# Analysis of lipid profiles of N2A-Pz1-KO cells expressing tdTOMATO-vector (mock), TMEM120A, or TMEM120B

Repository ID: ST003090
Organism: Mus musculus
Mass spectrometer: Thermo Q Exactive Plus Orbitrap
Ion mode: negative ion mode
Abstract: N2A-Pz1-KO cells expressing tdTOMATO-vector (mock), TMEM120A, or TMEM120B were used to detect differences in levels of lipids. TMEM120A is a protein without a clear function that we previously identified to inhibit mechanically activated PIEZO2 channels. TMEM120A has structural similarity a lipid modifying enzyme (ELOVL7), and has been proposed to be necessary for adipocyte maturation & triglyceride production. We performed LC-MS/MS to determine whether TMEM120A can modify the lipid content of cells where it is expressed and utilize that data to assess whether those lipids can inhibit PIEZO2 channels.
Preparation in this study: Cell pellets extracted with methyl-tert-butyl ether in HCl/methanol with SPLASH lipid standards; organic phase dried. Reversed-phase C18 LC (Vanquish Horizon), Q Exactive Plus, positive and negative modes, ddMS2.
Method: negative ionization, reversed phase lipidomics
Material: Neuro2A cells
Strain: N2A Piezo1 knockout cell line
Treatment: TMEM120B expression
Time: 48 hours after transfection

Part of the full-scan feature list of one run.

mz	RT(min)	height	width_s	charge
936.7285	14.68	2.1e5	13	-
969.7566	14.68	1.9e5	10	1
824.6199	14.68	1.8e5	15	-
657.5936	14.68	1.7e5	9	1
899.7251	14.68	1.1e5	13	-
1127.5977	14.68	1.1e5	9	1
742.6568	14.68	9.9e4	9	-
435.4206	14.68	9.3e4	12	-
1039.7971	14.68	7.4e4	10	-
566.5235	14.68	6.3e4	8	-
598.5525	14.69	3.8e5	10	1
596.5625	14.69	2.0e5	11	1
995.7717	14.69	1.0e5	9	-
881.6875	14.69	8.9e4	10	-
923.6962	14.69	8.8e4	13	-
729.5680	14.70	3.5e5	12	-
698.9740	14.70	1.2e5	16	-
581.5624	14.70	1.1e5	12	-
668.5749	14.70	7.3e4	7	-
622.5784	14.71	1.9e5	10	-
905.6978	14.71	1.5e5	12	-
850.6687	14.71	1.1e5	12	-
565.4392	14.71	9.6e4	8	-
910.6929	14.71	9.2e4	15	1
915.6912	14.71	9.0e4	16	-
655.5987	14.71	7.2e4	13	-
900.7278	14.71	7.1e4	13	-
473.2825	14.71	5.4e4	7	-
667.5517	14.72	2.0e5	13	1
687.5581	14.72	7.1e4	11	-
701.5134	14.72	6.0e4	9	-
996.7753	14.73	7.0e4	9	-
848.6783	14.73	5.3e4	8	-
958.6772	14.73	5.0e4	5	-
880.6842	14.74	1.4e5	13	-
685.4646	14.74	1.3e5	9	2
825.6225	14.74	1.0e5	16	-
1011.7107	14.74	8.4e4	11	-
550.4835	14.74	6.4e4	8	-
726.6262	14.74	4.8e4	5	-
742.6346	14.75	2.8e5	10	-
964.7053	14.75	1.6e5	12	1
879.6476	14.75	1.2e5	13	-
620.5995	14.75	9.5e4	10	-
718.5853	14.75	9.4e4	18	-
888.0980	14.75	5.7e4	4	-
777.6274	14.75	5.6e4	13	-
353.3423	14.75	5.5e4	6	-
621.5935	14.75	2.7e5	12	1
699.5599	14.75	1.9e5	10	-
657.5472	14.75	1.7e5	8	1
802.6261	14.75	1.3e5	11	-
789.7726	14.75	1.1e5	9	1
773.6285	14.75	7.1e4	10	-
851.6628	14.75	5.5e4	11	-
718.6361	14.75	4.7e4	4	-
976.7054	14.75	4.7e4	3	-
729.6008	14.76	2.8e5	11	1
707.5748	14.76	2.2e5	7	-
984.6922	14.76	2.1e5	12	-
749.5911	14.76	1.3e5	10	-
691.5663	14.76	9.4e4	6	-
727.6096	14.76	9.1e4	12	-
532.4720	14.76	8.5e4	12	-
718.5712	14.76	8.0e4	10	-
878.6444	14.77	1.3e5	12	-
632.5110	14.77	8.9e4	9	-
806.5987	14.77	7.5e4	9	-
623.5823	14.77	7.2e4	7	-
905.6632	14.78	2.2e5	13	-
646.6159	14.78	1.8e5	10	-
772.6246	14.78	1.5e5	8	-
648.5937	14.78	1.3e5	8	1
708.5440	14.78	1.0e5	15	-
931.6785	14.78	9.3e4	15	-
621.4739	14.78	7.3e4	12	-
990.8159	14.78	6.4e4	7	-
732.6331	14.78	5.6e4	3	-
505.4237	14.78	5.3e4	5	-
888.5995	14.78	4.9e4	5	-
885.5525	14.78	4.9e4	12	-
902.8573	14.78	4.9e4	5	-
755.6067	14.79	2.7e5	16	1
569.4982	14.79	2.5e5	10	1
1010.7075	14.79	1.4e5	13	-
985.6959	14.79	1.3e5	11	-
874.6372	14.79	9.8e4	4	-
904.6606	14.79	9.6e4	11	-
633.5039	14.79	8.9e4	11	-
990.7204	14.79	8.8e4	15	1
690.6420	14.79	8.1e4	11	-
451.4429	14.79	8.1e4	10	-
789.6457	14.79	7.9e4	12	-
735.6073	14.79	7.8e4	5	-
749.5763	14.79	7.3e4	7	-
882.6232	14.79	6.6e4	7	-
613.5415	14.79	6.1e4	7	-
712.6471	14.79	6.0e4	4	-
443.0663	14.79	5.6e4	7	-
835.6201	14.79	4.7e4	3	-
